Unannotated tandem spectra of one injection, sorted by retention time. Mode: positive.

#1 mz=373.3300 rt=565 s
69.052 16
93.073 6
138.068 9
149.030 9
181.085 7
199.073 6
203.095 14
204.186 13
206.080 8
207.076 8
208.127 16
209.205 53
210.203 6
245.138 8
247.068 12
253.154 6
254.157 15
257.132 22
261.126 6
261.153 6
263.037 7
264.142 8
270.099 6
275.122 6
281.141 6
291.280 100
292.286 6
295.129 7
301.216 9
314.198 12
329.183 6
333.175 9
333.206 13
345.199 7
353.046 6
367.364 12

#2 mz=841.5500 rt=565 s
107.081 6
214.082 7
217.096 6
309.287 6
330.178 5
383.106 8
415.205 5
429.343 5
451.480 6
480.199 6
501.093 5
510.220 5
523.621 9
544.153 5
583.958 5
585.131 8
613.350 11
631.654 6
640.941 5
643.886 7
677.371 5
721.308 6
735.747 5
777.405 6
801.306 7
812.060 5
836.082 7
836.674 5
841.540 100

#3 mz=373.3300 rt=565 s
82.075 9
105.036 11
109.100 10
121.105 10
133.071 17
137.092 10
141.083 10
149.136 28
164.147 10
189.133 10
192.142 12
192.964 10
193.103 15
195.121 14
209.203 100
210.204 35
210.883 14
213.131 10
218.184 9
220.075 11
227.129 10
248.128 20
253.068 17
263.195 11
266.142 18
281.154 9
282.275 19
291.283 72
291.303 18
291.360 13
292.271 21
292.283 22
308.186 10
313.174 9
314.183 9
358.318 11

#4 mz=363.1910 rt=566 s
55.018 9
57.074 7
71.084 6
73.028 7
85.099 17
86.993 6
105.002 100
119.088 5
126.059 6
136.119 5
136.996 9
138.051 6
145.109 7
154.051 6
167.111 5
173.060 7
177.015 7
177.026 7
178.027 6
189.096 7
216.867 6
226.125 7
229.063 8
229.112 6
239.846 6
251.236 6
265.260 9
277.053 9
282.871 7
303.165 8
320.147 10
322.245 13
323.160 6
323.193 11
336.260 7

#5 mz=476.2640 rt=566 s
127.040 34
128.109 72
181.095 49
203.075 34
203.113 39
207.115 48
233.073 56
233.160 34
236.172 41
247.137 59
260.147 49
289.167 44
290.211 41
319.068 34
330.143 64
350.103 36
352.133 74
352.151 57
353.115 61
353.126 76
353.200 33
365.146 56
386.275 84
389.212 49
394.189 100
396.768 48
413.193 49
415.306 44
417.202 56
417.300 34
435.212 46
468.729 34
476.265 38

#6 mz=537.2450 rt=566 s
62.073 37
89.059 34
113.061 37
138.065 37
190.158 37
222.084 42
237.114 90
257.103 41
267.140 37
271.098 41
278.124 34
291.165 37
294.216 36
317.094 46
322.129 59
332.002 37
333.112 47
357.204 41
370.079 39
391.160 44
407.187 75
410.304 37
411.236 44
420.113 41
437.241 41
439.222 41
462.539 100
471.828 39
476.175 36
478.379 44
479.222 44
492.218 41
494.080 39
498.218 42
513.795 71
521.232 37

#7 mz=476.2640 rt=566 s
80.952 15
91.057 15
125.102 19
162.062 15
181.092 15
197.077 18
200.100 27
207.095 17
215.097 16
222.065 17
224.170 35
250.994 17
254.909 15
328.195 15
333.102 42
335.149 15
336.769 15
343.137 17
349.150 15
350.809 19
353.092 20
353.112 21
353.129 100
357.149 25
358.147 17
378.257 18
378.305 21
393.160 19
394.188 19
395.112 18
395.187 16
403.145 15
408.173 15
431.281 15
435.266 21
458.263 15

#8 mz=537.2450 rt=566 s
105.036 41
105.074 56
109.100 37
120.092 30
122.113 46
138.066 29
199.097 29
207.917 47
222.086 61
225.120 33
228.131 33
238.132 34
257.093 39
260.182 63
300.158 33
321.123 30
321.138 90
337.207 30
350.142 33
357.237 29
365.222 29
375.197 100
378.240 56
402.262 33
414.827 64
415.805 29
425.129 30
438.192 29
451.232 27
455.110 36
463.274 34
481.163 30
493.247 27
499.386 31
505.196 44
511.017 37

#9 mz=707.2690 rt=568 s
108.079 7
188.987 6
220.098 7
234.997 14
255.199 7
277.072 10
330.126 8
338.772 10
344.051 6
373.120 90
374.138 30
391.223 10
430.179 6
450.801 7
453.113 6
475.263 9
495.444 6
523.249 14
537.232 7
561.316 9
576.792 8
581.799 9
616.052 7
630.869 12
632.374 6
637.924 8
641.833 7
643.995 10
649.287 12
656.905 7
666.381 8
667.133 6
667.397 24
689.292 6
689.310 11
707.273 100

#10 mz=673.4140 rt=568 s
127.078 4
147.100 6
159.149 4
183.134 3
219.220 3
262.254 4
335.168 4
349.201 3
357.136 6
357.154 9
359.139 4
375.147 3
375.167 4
416.218 5
440.230 4
453.159 4
473.168 4
477.086 4
485.255 3
486.347 4
494.225 6
494.247 3
505.003 5
517.758 3
519.210 4
521.430 4
562.624 3
577.348 4
583.066 4
591.343 3
593.362 6
606.892 4
628.133 4
643.327 3
660.349 4
673.417 100

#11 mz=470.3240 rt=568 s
108.047 32
111.083 40
121.075 48
137.076 32
153.091 58
161.132 44
165.069 32
170.099 60
173.073 32
175.078 48
213.126 34
230.135 100
243.102 52
246.051 73
287.157 32
305.205 32
312.853 47
323.156 32
326.208 48
332.215 53
342.205 34
349.236 35
361.163 32
367.129 39
371.166 37
371.186 44
379.237 39
380.243 55
380.721 37
406.264 42
417.266 60
427.714 50
429.225 40
453.336 35
462.506 34
464.668 44

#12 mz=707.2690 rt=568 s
117.093 5
155.115 7
168.106 5
179.102 5
273.076 4
340.153 5
357.143 4
357.238 5
373.123 100
385.733 4
395.185 4
453.121 6
471.224 5
475.254 4
479.333 4
484.299 6
515.267 10
535.200 7
551.312 5
566.423 5
583.372 5
586.303 6
603.337 4
642.423 5
647.228 6
647.366 5
648.417 8
649.333 5
663.335 8
665.378 8
707.279 97

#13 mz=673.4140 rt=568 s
89.058 33
167.032 37
177.110 34
283.110 39
337.242 97
342.015 50
357.155 59
360.131 45
392.272 37
402.215 69
439.105 41
449.255 33
477.100 33
537.290 64
538.413 36
543.252 39
549.213 34
567.288 77
574.001 34
589.327 81
633.372 100
633.396 78
635.308 41
637.322 78
656.413 44

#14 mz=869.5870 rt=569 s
282.151 3
305.161 3
379.213 4
414.193 3
422.839 5
504.743 4
561.765 5
596.203 4
599.984 4
609.912 7
615.006 4
624.299 3
648.372 3
651.352 3
655.361 3
694.389 3
703.913 3
723.444 3
724.346 3
725.926 3
745.260 4
747.243 4
747.265 11
748.255 3
753.415 4
759.090 3
760.709 3
781.186 4
788.209 7
823.363 8
824.193 3
829.237 3
837.963 8
852.399 11
860.953 3
869.589 100

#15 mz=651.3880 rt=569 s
119.088 50
184.073 70
231.094 30
233.119 33
240.987 33
263.135 83
340.148 26
357.288 42
359.199 100
362.199 33
374.133 70
375.160 36
391.119 34
398.335 70
403.181 28
415.183 38
423.195 45
465.233 67
473.258 29
491.204 26
511.366 37
511.770 32
543.059 38
550.741 26
554.416 26
558.386 25
562.397 36
563.382 28
580.401 53
590.387 32
595.284 28
603.981 32
608.330 33
612.373 29
633.048 58

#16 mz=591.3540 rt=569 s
113.005 25
119.082 41
134.084 27
163.086 51
180.083 36
194.111 29
219.116 25
221.132 37
262.146 26
263.190 26
299.175 77
301.108 25
319.115 34
319.189 60
328.165 34
354.131 26
367.281 25
370.695 26
379.279 29
381.319 26
386.189 29
393.144 26
407.192 29
462.187 27
477.222 27
493.399 33
501.293 25
505.298 27
505.741 25
509.178 26
509.238 34
526.217 100
550.311 32
551.246 29
551.276 25
574.262 25

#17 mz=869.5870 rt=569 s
261.142 3
334.954 3
413.195 3
413.219 4
421.244 4
433.279 4
510.613 10
511.309 4
513.125 3
567.246 4
570.590 3
575.408 3
577.321 4
594.662 3
635.297 3
643.938 6
646.615 4
651.252 3
661.208 4
692.290 3
694.626 7
703.905 4
715.055 4
715.543 3
723.290 7
725.407 4
772.293 3
775.247 3
788.912 6
799.823 4
820.324 4
827.014 6
828.803 4
850.441 4
861.984 8
869.582 100

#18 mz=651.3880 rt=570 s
103.074 42
115.073 36
184.077 37
218.171 32
235.195 44
255.046 36
282.154 34
301.187 41
314.223 58
317.208 41
333.073 51
343.159 56
343.357 34
357.150 98
381.132 36
443.201 34
453.216 37
462.236 34
483.263 34
508.149 49
517.278 34
535.265 37
549.243 39
551.088 61
565.267 34
570.645 39
573.327 32
592.339 39
593.340 32
609.758 46
611.330 100
618.331 34
619.316 51
627.982 81
633.317 34
634.403 34

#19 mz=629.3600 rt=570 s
69.077 28
89.062 27
103.046 66
159.085 27
177.112 36
190.053 57
191.144 36
293.092 31
299.147 45
300.170 35
329.847 34
350.348 41
353.244 32
357.144 31
367.181 32
374.131 36
404.250 28
439.250 36
475.019 31
493.190 30
502.031 31
516.240 34
542.267 32
545.051 28
548.189 34
565.728 55
584.339 28
585.119 27
589.087 28
589.352 45
597.840 100
609.757 28
621.828 41
629.355 63

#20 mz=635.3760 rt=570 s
140.074 8
171.085 18
195.060 10
216.106 11
249.068 8
259.139 9
262.105 8
270.150 8
287.128 9
305.140 9
312.089 8
313.279 14
373.126 8
374.158 8
375.215 8
385.230 11
388.041 8
393.197 10
405.124 9
421.251 8
424.055 9
453.182 8
468.286 26
476.451 10
480.310 20
498.266 8
505.291 10
508.237 8
521.310 20
523.309 9
525.808 19
537.278 11
556.107 11
560.294 9
610.801 15
635.377 100

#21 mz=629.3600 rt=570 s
89.061 26
89.066 30
103.040 100
117.090 37
133.083 26
148.059 23
156.089 31
281.118 26
308.127 24
324.227 25
324.747 35
357.130 32
357.166 31
369.175 29
406.192 45
419.220 32
437.186 30
449.153 29
456.242 35
500.090 34
517.886 31
528.812 37
543.289 31
558.083 25
567.316 34
586.351 30
588.107 29
589.390 29
597.350 30
598.872 31
608.284 25
611.030 35
611.317 31

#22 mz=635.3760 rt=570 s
87.049 49
90.973 35
129.005 58
153.132 100
197.134 47
247.066 40
261.039 61
268.166 46
283.015 37
287.161 46
297.133 35
314.277 37
319.139 54
350.192 79
357.142 54
357.158 46
358.166 70
366.324 35
399.265 49
415.116 70
419.114 37
440.142 35
442.121 44
453.173 37
472.263 42
485.911 39
498.292 42
506.267 37
544.908 37
590.327 42
590.363 40
595.806 39
612.373 65
617.216 49
618.410 53
629.595 86

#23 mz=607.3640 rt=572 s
103.074 45
127.076 32
146.055 82
166.119 43
205.132 38
249.173 33
255.137 38
267.109 35
293.149 40
331.170 53
333.101 70
357.140 33
376.223 35
389.208 45
395.212 40
402.146 40
403.213 58
435.249 40
436.169 47
451.192 87
454.289 33
457.138 35
475.336 33
495.173 43
506.881 100
548.239 50
550.269 35
564.361 33
566.229 65
567.208 50
567.292 43
570.819 35
578.995 38
581.366 37
587.350 32

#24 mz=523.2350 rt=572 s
111.038 25
133.090 29
146.067 32
151.080 42
165.158 24
182.050 26
193.131 100
203.142 26
223.119 24
234.124 25
238.144 64
240.226 24
250.162 44
260.081 29
264.052 35
265.202 25
273.180 29
288.207 31
290.214 30
303.150 25
322.139 29
337.180 29
341.331 32
345.051 29
361.068 35
381.174 25
386.285 36
397.268 30
406.241 25
408.190 42
412.054 30
414.205 26
473.274 43
483.269 50
489.298 32
495.233 29

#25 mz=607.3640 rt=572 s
103.072 8
154.104 16
185.014 10
207.211 9
229.043 9
232.183 19
251.082 8
273.119 21
308.264 19
321.131 13
344.193 16
378.188 9
385.201 9
451.243 16
455.245 12
470.238 8
477.277 8
478.557 8
484.209 16
498.157 8
525.298 8
526.276 8
527.076 36
527.207 15
541.374 9
547.360 8
547.400 10
548.259 19
555.737 9
562.207 8
564.257 15
589.316 12
607.360 100

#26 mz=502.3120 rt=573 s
87.043 23
108.960 24
129.069 37
131.073 25
131.080 32
133.080 31
133.091 26
135.084 60
135.117 33
153.127 28
165.106 64
179.113 80
211.136 26
233.111 24
241.146 100
265.110 25
271.157 31
277.224 24
279.073 24
282.190 41
289.099 28
291.192 26
338.175 31
360.159 26
361.157 31
376.147 37
399.163 37
402.282 49
415.288 39
419.101 25
439.259 37
450.320 33
461.104 72
467.318 28
484.388 32
485.717 27

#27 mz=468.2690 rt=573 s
103.059 69
119.090 30
121.034 42
143.092 78
165.100 41
181.094 27
189.125 32
205.053 26
218.973 43
221.064 27
247.133 38
255.107 38
256.098 27
277.145 32
278.105 34
291.779 30
297.079 27
305.124 27
316.102 32
322.155 38
343.215 28
343.814 28
359.143 51
365.252 27
369.212 35
371.185 27
380.163 41
380.185 36
386.265 31
387.156 68
403.698 35
424.214 28
425.325 38
427.214 100
433.368 28
451.275 58

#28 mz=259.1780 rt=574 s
56.972 90
57.076 50
77.007 50
95.091 52
115.053 55
118.925 60
119.075 65
135.123 45
140.028 45
143.090 85
158.059 55
160.080 83
161.089 48
171.000 45
179.073 45
184.060 62
187.107 50
200.143 48
201.088 83
215.076 45
218.097 50
229.110 77
230.121 100
245.116 67

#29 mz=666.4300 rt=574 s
84.045 42
99.041 35
178.123 40
179.102 35
217.126 51
235.169 47
237.117 33
251.004 33
255.166 70
265.221 42
316.184 33
335.102 35
353.194 42
359.219 68
382.147 37
408.112 72
452.048 53
502.797 81
566.199 37
567.315 60
569.454 35
576.364 40
579.368 58
581.359 46
588.376 33
589.196 37
593.241 42
595.373 35
607.349 35
623.366 35
626.424 54
630.267 47
631.286 35
632.512 98
647.828 100
653.849 39

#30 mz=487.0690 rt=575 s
95.095 10
123.015 17
129.109 8
149.141 10
152.957 9
177.112 15
203.064 11
211.095 9
229.095 9
229.161 9
237.164 8
267.209 9
282.283 12
290.250 8
299.219 17
311.921 15
345.000 11
346.168 29
357.204 9
365.143 100
371.377 8
391.320 26
398.283 10
417.059 12
421.700 8
426.302 8
428.207 13
429.242 21
440.258 18
441.250 8
446.956 8
452.233 9

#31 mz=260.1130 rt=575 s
79.055 14
116.060 6
117.062 7
118.924 11
136.929 10
136.935 7
160.112 7
160.123 13
175.082 9
176.120 14
190.097 7
191.022 7
201.041 9
205.093 9
219.113 8
228.106 11
229.129 7
230.983 8
231.119 26
232.141 9
233.237 11
243.120 7
244.109 7
245.120 100
245.130 28
246.142 8
256.274 7

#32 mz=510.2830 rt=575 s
100.111 8
113.065 11
144.073 7
177.101 8
198.111 10
209.104 14
227.108 13
231.148 13
237.065 7
237.126 10
241.126 10
263.180 13
271.056 8
283.188 7
291.114 7
309.185 48
319.182 38
323.207 7
337.189 19
347.169 33
351.199 10
362.341 8
365.178 100
369.207 40
369.223 14
370.215 8
379.738 7
380.201 12
381.210 8
397.197 33
401.236 12
429.228 8
451.311 7
469.222 9
469.310 12
479.301 8

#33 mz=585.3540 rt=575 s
133.088 17
151.068 12
215.128 16
244.143 17
265.224 24
273.186 25
284.197 15
293.159 29
322.125 17
328.265 13
329.182 32
347.112 14
357.204 12
365.222 12
378.685 16
387.255 24
392.188 12
399.914 12
417.173 25
429.769 14
441.095 17
447.248 27
457.199 14
458.210 15
463.168 12
489.352 17
493.221 14
499.755 22
524.716 22
542.211 13
545.279 12
545.325 20
549.286 12
556.419 12
556.860 12
585.349 100

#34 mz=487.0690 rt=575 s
163.110 33
191.029 12
212.147 14
229.118 11
229.164 11
237.108 13
238.188 16
263.063 14
268.855 14
282.167 11
291.139 14
297.153 33
306.131 13
319.247 21
338.656 28
348.205 14
348.291 17
359.200 12
362.099 13
365.147 100
365.161 76
373.127 12
373.226 13
385.221 18
387.996 13
401.812 13
402.250 20
406.272 17
407.322 14
416.284 23
427.211 43
440.220 14
446.227 17
447.212 22
454.284 13
470.457 18

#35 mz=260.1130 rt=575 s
102.920 9
118.920 10
136.029 8
136.926 8
136.939 16
144.056 8
144.081 10
159.111 8
161.105 7
161.113 9
167.968 9
171.111 8
172.122 10
178.964 13
195.115 8
203.127 8
219.066 8
230.116 8
244.117 16
245.118 100
245.134 38
246.127 15
246.146 8

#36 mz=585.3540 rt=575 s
88.996 61
89.071 100
133.089 95
161.118 49
191.009 54
209.092 46
251.077 51
261.099 49
261.204 49
275.258 49
277.153 66
284.134 51
294.207 49
308.221 59
311.304 93
331.191 49
343.228 66
346.185 51
350.312 63
357.137 54
382.151 63
392.850 59
402.153 49
414.833 56
426.244 59
427.205 49
445.056 51
456.120 59
504.178 61
526.338 49
538.143 66
540.261 49
542.150 51
557.293 56
565.032 59
569.446 66

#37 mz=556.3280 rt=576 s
129.094 52
133.085 59
147.089 38
199.125 55
221.100 31
223.058 34
227.197 34
245.115 35
245.141 39
253.136 62
256.148 62
256.171 30
311.245 30
313.244 61
321.169 28
323.194 31
347.309 100
381.123 28
390.236 30
394.276 30
400.238 27
404.337 28
437.144 30
443.331 31
455.223 46
473.109 100
474.797 32
475.038 34
480.146 35
527.321 28
539.390 28
542.763 28
548.324 31

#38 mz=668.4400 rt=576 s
95.078 20
145.085 22
235.151 22
253.207 22
289.142 34
319.245 20
323.176 20
336.202 38
345.139 26
371.218 47
430.335 26
430.374 22
431.174 47
435.103 21
460.186 21
477.269 100
485.318 21
506.179 20
521.242 21
525.279 22
529.222 43
540.254 22
545.951 20
550.332 22
554.861 23
564.702 27
584.126 33
586.940 24
587.935 21
599.813 31
603.309 21
607.351 21
608.257 22
620.996 21
628.309 26
642.948 36

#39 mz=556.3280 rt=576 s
89.064 100
101.058 82
133.081 51
177.111 47
214.136 71
227.202 47
230.114 65
258.167 51
258.196 37
267.102 39
267.140 55
278.049 39
280.106 37
313.082 49
314.234 39
351.196 80
355.250 53
368.097 71
373.171 43
376.223 49
395.164 47
418.246 41
427.218 47
447.127 45
449.276 43
471.129 41
474.969 65
479.333 41
497.302 49
501.716 43
510.322 47
511.252 55
515.396 49
517.312 39
525.311 39
538.299 94

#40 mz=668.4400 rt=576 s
141.164 74
146.042 39
183.182 38
228.039 33
247.019 56
249.155 36
281.114 32
289.170 29
332.208 30
342.200 38
357.171 71
360.446 100
413.147 30
427.206 35
430.346 55
448.225 39
450.294 29
459.107 32
498.420 30
506.803 30
535.369 29
543.826 44
581.177 30
581.242 32
581.823 35
584.138 39
584.580 41
589.558 29
604.807 45
608.481 32
609.344 30
621.345 36
622.408 30
637.311 30
652.004 48
662.396 32

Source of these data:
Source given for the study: cover crops
Preparation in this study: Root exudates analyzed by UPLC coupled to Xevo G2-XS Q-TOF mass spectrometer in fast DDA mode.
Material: root exudate
Study: CoverCrop RootExudates LCMS/MS DDA
